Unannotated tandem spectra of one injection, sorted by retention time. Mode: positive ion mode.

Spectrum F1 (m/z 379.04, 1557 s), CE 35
big peaks [> 20 %]: 310.05 310.98.

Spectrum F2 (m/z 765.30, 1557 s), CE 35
big peaks [> 20 %]: 550.23 576.17 608.18 733.23. mid-size peaks [5–20 %]: 401.11 593.94 607.57 673.19 689.11 697.22 705.18 715.06 729.18 747.09. small peaks [≤ 5 %]: 315.08 337.17 385.16 445.18 532.17 564.12 647.28 671.17 679.19 721.14.

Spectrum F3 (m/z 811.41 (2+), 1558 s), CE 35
big peaks [> 20 %]: 680.24 736.43 737.03 788.46. mid-size peaks [5–20 %]: 666.25 666.98 680.95 722.79 728.08 737.84 793.58 1066.51 1164.53 1165.48 1166.61 1222.50. small peaks [≤ 5 %]: 308.22 456.26 671.59 723.50 789.31 794.48 995.43 1065.58 1067.59 1221.55 1223.39 1224.19.

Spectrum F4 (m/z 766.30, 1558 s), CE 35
big peaks [> 20 %]: 551.21 577.19 608.07 609.11 716.16 733.58 734.20. mid-size peaks [5–20 %]: 550.30 576.10 595.05 674.21 690.28 698.20 706.18 730.16 747.49 748.31. small peaks [≤ 5 %]: 401.18 402.32 506.23 533.31 672.40 673.57 680.21 697.25 705.12 715.43 729.36.

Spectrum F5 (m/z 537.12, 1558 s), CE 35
big peaks [> 20 %]: 361.10. small peaks [≤ 5 %]: 347.07.

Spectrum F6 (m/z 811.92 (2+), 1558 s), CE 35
big peaks [> 20 %]: 680.14 680.94 736.70 737.45 788.84. mid-size peaks [5–20 %]: 666.12 666.95 722.71 723.59 728.58 793.89 794.61 1066.48 1164.51 1165.48 1166.55 1222.61 1223.53. small peaks [≤ 5 %]: 682.05 789.63 802.51 994.51 995.46 1065.48 1067.46 1167.62 1221.68 1360.57.

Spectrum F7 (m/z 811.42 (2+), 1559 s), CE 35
big peaks [> 20 %]: 680.45 736.93. mid-size peaks [5–20 %]: 666.30 679.80 722.88 727.93 788.31 789.01 793.69 995.39 1066.49 1164.55 1165.59 1166.57 1222.58. small peaks [≤ 5 %]: 439.20 456.27 657.60 667.16 671.61 681.37 737.97 779.81 794.55 1065.40 1067.49 1221.64 1223.71.

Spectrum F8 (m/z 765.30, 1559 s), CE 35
big peaks [> 20 %]: 550.18 576.08 608.11 733.15. mid-size peaks [5–20 %]: 594.12 673.24 689.18 697.08 705.24 715.19 729.20 747.18. small peaks [≤ 5 %]: 315.27 371.24 401.20 506.16 532.39 564.30 643.16 647.21 671.19 679.39 714.46 721.20.

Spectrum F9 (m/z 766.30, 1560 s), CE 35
big peaks [> 20 %]: 577.22 609.11 734.06. mid-size peaks [5–20 %]: 550.15 551.28 576.12 594.99 608.19 690.21 698.09 706.12 716.10 730.16 748.11. small peaks [≤ 5 %]: 401.14 402.28 445.17 507.12 533.18 594.02 630.18 648.04 673.57 674.30 680.27 705.18 706.89 722.11.

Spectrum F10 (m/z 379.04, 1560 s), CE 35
big peaks [> 20 %]: 310.16 311.01.

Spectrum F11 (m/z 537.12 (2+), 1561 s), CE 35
big peaks [> 20 %]: 361.12. small peaks [≤ 5 %]: 347.17.

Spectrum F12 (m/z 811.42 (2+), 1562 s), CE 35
big peaks [> 20 %]: 680.48 722.96 736.72 737.41 788.50. mid-size peaks [5–20 %]: 666.16 679.81 728.04 793.97 1065.53 1066.46 1164.54 1165.49 1166.52 1222.64. small peaks [≤ 5 %]: 308.30 538.25 555.20 666.98 671.83 681.42 793.26 802.20 994.43 995.54 1067.48 1221.72 1223.51.

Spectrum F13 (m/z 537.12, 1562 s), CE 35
big peaks [> 20 %]: 361.11. small peaks [≤ 5 %]: 347.29.

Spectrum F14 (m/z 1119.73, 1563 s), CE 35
big peaks [> 20 %]: 772.02 806.59 842.51 897.20 932.67 1069.47 1101.29.

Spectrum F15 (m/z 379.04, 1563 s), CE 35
big peaks [> 20 %]: 310.01 310.97.

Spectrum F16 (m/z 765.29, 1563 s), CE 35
big peaks [> 20 %]: 576.15 608.05 733.20. mid-size peaks [5–20 %]: 550.19 594.07 705.09 715.18 721.27 729.03 747.18. small peaks [≤ 5 %]: 315.13 337.32 401.29 478.41 494.27 506.33 532.18 553.74 557.95 564.14 612.03 644.26 647.11 673.15 679.23 689.22 696.90 707.27.

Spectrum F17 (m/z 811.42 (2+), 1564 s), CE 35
big peaks [> 20 %]: 680.20 736.98. mid-size peaks [5–20 %]: 665.83 666.47 680.97 722.95 727.97 736.33 788.28 789.04 793.58 1066.46 1164.52 1165.48 1222.53. small peaks [≤ 5 %]: 308.25 439.32 456.26 737.97 780.26 794.45 801.86 994.50 995.50 1065.54 1166.58 1221.54 1223.56.

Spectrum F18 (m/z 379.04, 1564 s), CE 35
big peaks [> 20 %]: 310.06 310.95.

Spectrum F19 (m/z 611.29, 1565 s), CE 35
big peaks [> 20 %]: 362.12 363.14 397.27 398.21 399.22 449.23 450.29 579.31. mid-size peaks [5–20 %]: 195.12 196.12 236.24 361.05 365.26 366.24 367.29 369.23 370.22 436.33 437.15 438.18 448.26 593.04 594.24. small peaks [≤ 5 %]: 197.17 224.31 237.20 368.23 578.38.

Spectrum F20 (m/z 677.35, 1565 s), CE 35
big peaks [> 20 %]: 411.35 429.30. mid-size peaks [5–20 %]: 285.15 393.21 615.15 644.91 659.17. small peaks [≤ 5 %]: 237.11 255.14 267.22 285.95 305.32 375.31 383.29 437.40 477.93 521.97 569.06 601.55 609.15 617.36 619.91 627.19 630.38 637.72 647.83 649.50 660.54.

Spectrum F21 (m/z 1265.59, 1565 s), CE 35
big peaks [> 20 %]: 648.11 807.95 987.68.

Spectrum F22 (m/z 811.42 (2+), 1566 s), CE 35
big peaks [> 20 %]: 680.17 736.88 788.47. mid-size peaks [5–20 %]: 666.30 680.94 722.72 793.59 1066.43 1164.53 1165.53 1222.54. small peaks [≤ 5 %]: 308.15 456.10 723.44 727.73 728.42 729.07 737.88 787.87 794.37 801.72 994.36 995.45 1065.42 1067.57 1166.61 1221.57 1223.49.

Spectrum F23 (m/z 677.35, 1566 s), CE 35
big peaks [> 20 %]: 411.35 429.21 659.25. mid-size peaks [5–20 %]: 285.24 393.15. small peaks [≤ 5 %]: 235.31 249.11 251.99 267.13 269.27 275.11 286.28 290.69 349.33 361.06 369.24 383.41 393.87 445.34 498.95 501.51 591.30 615.22 616.29 627.13 645.09 646.04 664.21.

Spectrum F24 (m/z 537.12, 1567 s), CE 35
big peaks [> 20 %]: 361.09. small peaks [≤ 5 %]: 347.04.

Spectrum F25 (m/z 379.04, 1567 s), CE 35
big peaks [> 20 %]: 309.99 310.98.

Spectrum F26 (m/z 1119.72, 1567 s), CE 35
big peaks [> 20 %]: 494.77 570.32 661.69 731.46 852.91 915.26 1012.10 1080.29 1082.03 1087.46 1101.86. mid-size peaks [5–20 %]: 835.57 930.13 1057.44 1083.43.

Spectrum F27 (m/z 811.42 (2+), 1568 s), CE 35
big peaks [> 20 %]: 679.99 680.63 736.75 737.43 788.42. mid-size peaks [5–20 %]: 666.24 722.71 723.35 728.04 793.30 794.07 1065.40 1066.48 1164.50 1165.57 1166.60 1221.55 1222.53. small peaks [≤ 5 %]: 308.27 456.21 666.97 671.40 728.78 801.92 994.41 995.46 1067.44 1223.69.

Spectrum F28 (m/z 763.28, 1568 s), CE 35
big peaks [> 20 %]: 429.22 494.49 497.12 552.61 582.30 587.52 605.91 608.49 615.08 641.24 672.66 702.44 713.39 719.35 733.27 734.17 744.98 745.98. mid-size peaks [5–20 %]: 425.44 454.38 539.67 586.41 599.41 642.17 727.31 731.09 738.60 743.75.

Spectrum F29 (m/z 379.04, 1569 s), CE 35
big peaks [> 20 %]: 309.97 310.96.

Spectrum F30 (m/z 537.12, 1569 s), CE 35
big peaks [> 20 %]: 361.11.

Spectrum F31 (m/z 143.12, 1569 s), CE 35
big peaks [> 20 %]: 125.19. mid-size peaks [5–20 %]: 97.19 102.14 122.04 122.79. small peaks [≤ 5 %]: 71.33 85.26 99.25 107.28 114.02 115.24 126.23 130.79 133.98.

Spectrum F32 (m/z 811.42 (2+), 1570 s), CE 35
big peaks [> 20 %]: 680.17 736.92. mid-size peaks [5–20 %]: 666.35 680.92 722.73 723.53 788.43 793.55 1066.48 1164.41 1165.48 1166.47 1222.55. small peaks [≤ 5 %]: 308.35 456.36 609.32 728.04 780.54 794.41 801.95 994.51 995.35 996.41 1065.45 1067.57 1221.69 1223.61 1359.61.

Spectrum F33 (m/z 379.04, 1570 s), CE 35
big peaks [> 20 %]: 309.96 310.94.

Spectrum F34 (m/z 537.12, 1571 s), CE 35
big peaks [> 20 %]: 361.04.

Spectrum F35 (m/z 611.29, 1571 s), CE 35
big peaks [> 20 %]: 363.12 397.27 398.24 399.19 448.31 449.26 450.17 578.74 579.40. mid-size peaks [5–20 %]: 195.07 196.24 236.14 237.23 361.12 362.14 366.42 367.34 368.28 369.26 370.17 436.19 437.15 438.29. small peaks [≤ 5 %]: 197.24 338.19 365.20 593.41 594.34.

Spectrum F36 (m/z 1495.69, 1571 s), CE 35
big peaks [> 20 %]: 722.79 812.12 822.11 1066.75 1421.90. mid-size peaks [5–20 %]: 1222.45 1302.27.

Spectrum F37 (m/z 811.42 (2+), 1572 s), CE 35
big peaks [> 20 %]: 680.25 736.44 737.06. mid-size peaks [5–20 %]: 666.24 680.97 722.93 727.97 788.27 788.94 793.59 1066.44 1164.57 1165.56 1166.55 1222.48. small peaks [≤ 5 %]: 308.38 439.19 666.97 671.54 780.10 792.98 794.40 994.45 995.40 1065.47 1067.53 1221.45 1223.55.

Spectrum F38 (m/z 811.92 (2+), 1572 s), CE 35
big peaks [> 20 %]: 666.67 680.37 681.01 736.64 737.45 788.95. mid-size peaks [5–20 %]: 722.62 723.46 728.59 794.44 802.74 1066.52 1067.53 1165.53 1166.54 1223.48. small peaks [≤ 5 %]: 665.57 667.42 671.91 738.45 793.72 995.34 996.47 1065.48 1164.49 1167.57 1221.62 1222.53.

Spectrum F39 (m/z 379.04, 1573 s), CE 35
big peaks [> 20 %]: 310.00 311.06.

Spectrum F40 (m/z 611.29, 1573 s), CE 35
big peaks [> 20 %]: 397.18 398.22 399.17 449.17 450.23 579.23. mid-size peaks [5–20 %]: 195.20 196.16 363.21 365.26 366.21 367.16 368.21 369.21 370.28 437.26 438.15 448.22 578.34. small peaks [≤ 5 %]: 197.27 236.28 237.24 361.02 362.16 436.35 592.84 593.60 594.38.

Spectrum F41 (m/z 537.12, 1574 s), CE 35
big peaks [> 20 %]: 361.10.

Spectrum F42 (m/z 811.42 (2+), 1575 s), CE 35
big peaks [> 20 %]: 680.34 736.93. mid-size peaks [5–20 %]: 666.14 722.93 788.45 1066.47 1165.50 1222.50. small peaks [≤ 5 %]: 308.30 666.93 681.55 727.75 728.55 737.91 781.49 793.31 793.91 794.62 801.98 994.40 995.45 1065.56 1067.36 1164.51 1166.56 1221.50 1223.49 1359.72.

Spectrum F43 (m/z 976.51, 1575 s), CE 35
big peaks [> 20 %]: 309.28 472.42 510.55 781.45 799.98 843.34 905.59 909.51 923.46 928.31 951.45. mid-size peaks [5–20 %]: 610.36 683.06 800.86 957.92.

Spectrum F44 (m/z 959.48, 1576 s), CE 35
big peaks [> 20 %]: 293.33 316.23 483.11 797.47 941.19. mid-size peaks [5–20 %]: 642.67 779.49 789.17 811.27 914.56 927.23 942.16.

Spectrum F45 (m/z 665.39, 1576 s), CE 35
big peaks [> 20 %]: 330.30 389.41 410.53 419.54 435.35 452.69 471.01 553.48 577.02 611.18 628.66 629.36 633.10 647.13 647.91 654.24. mid-size peaks [5–20 %]: 213.36 229.21 261.19 279.84 397.35 465.66 469.68 507.35 587.12 607.23 640.52 650.91.

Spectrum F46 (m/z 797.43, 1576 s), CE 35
big peaks [> 20 %]: 361.02 443.32 471.11 520.24 552.98 623.31 628.85 631.36 656.82 689.13 715.94 727.63 742.51 743.96 765.00 772.26 779.22. mid-size peaks [5–20 %]: 255.29 634.18 643.81 676.23 683.17 750.86.

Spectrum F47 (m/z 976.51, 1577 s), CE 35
big peaks [> 20 %]: 422.08 554.28 563.41 592.08 767.36 850.81 940.07 957.34 958.30 959.24. mid-size peaks [5–20 %]: 306.96 644.45.

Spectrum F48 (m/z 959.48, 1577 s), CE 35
big peaks [> 20 %]: 577.53 617.25 797.38 864.09 885.07 893.37 908.85 937.42 938.40. mid-size peaks [5–20 %]: 426.97 663.15 730.47 752.83 763.75 798.32 910.24 929.39.

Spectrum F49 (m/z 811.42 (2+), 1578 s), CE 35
big peaks [> 20 %]: 680.24 736.73 737.44 788.31. mid-size peaks [5–20 %]: 666.48 680.99 722.77 788.96 793.67 1066.44 1164.75 1165.56 1166.60 1222.54. small peaks [≤ 5 %]: 308.31 439.17 538.14 665.81 714.48 723.58 728.15 794.50 994.45 995.50 1065.30 1067.41 1221.67 1223.58.

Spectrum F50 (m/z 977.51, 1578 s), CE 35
big peaks [> 20 %]: 961.33. mid-size peaks [5–20 %]: 749.16 789.48 817.92. small peaks [≤ 5 %]: 544.08 801.48 875.15.

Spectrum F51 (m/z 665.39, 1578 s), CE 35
big peaks [> 20 %]: 227.54 345.18 389.35 445.13 453.28 455.13 471.22 511.50 538.48 549.26 629.17 633.09 647.01 649.05 650.06. mid-size peaks [5–20 %]: 275.55 335.49 407.52 492.07 497.65 515.12 540.21 562.85 582.34 583.88 611.04 618.95 646.37.

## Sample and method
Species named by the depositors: Spinacia oleracea
Acquired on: LTQ-FT (Thermo Fisher Scientific)
Sample: organism: Spinacia oleracea; cultivar: Nihon; tissue: leaf
Project: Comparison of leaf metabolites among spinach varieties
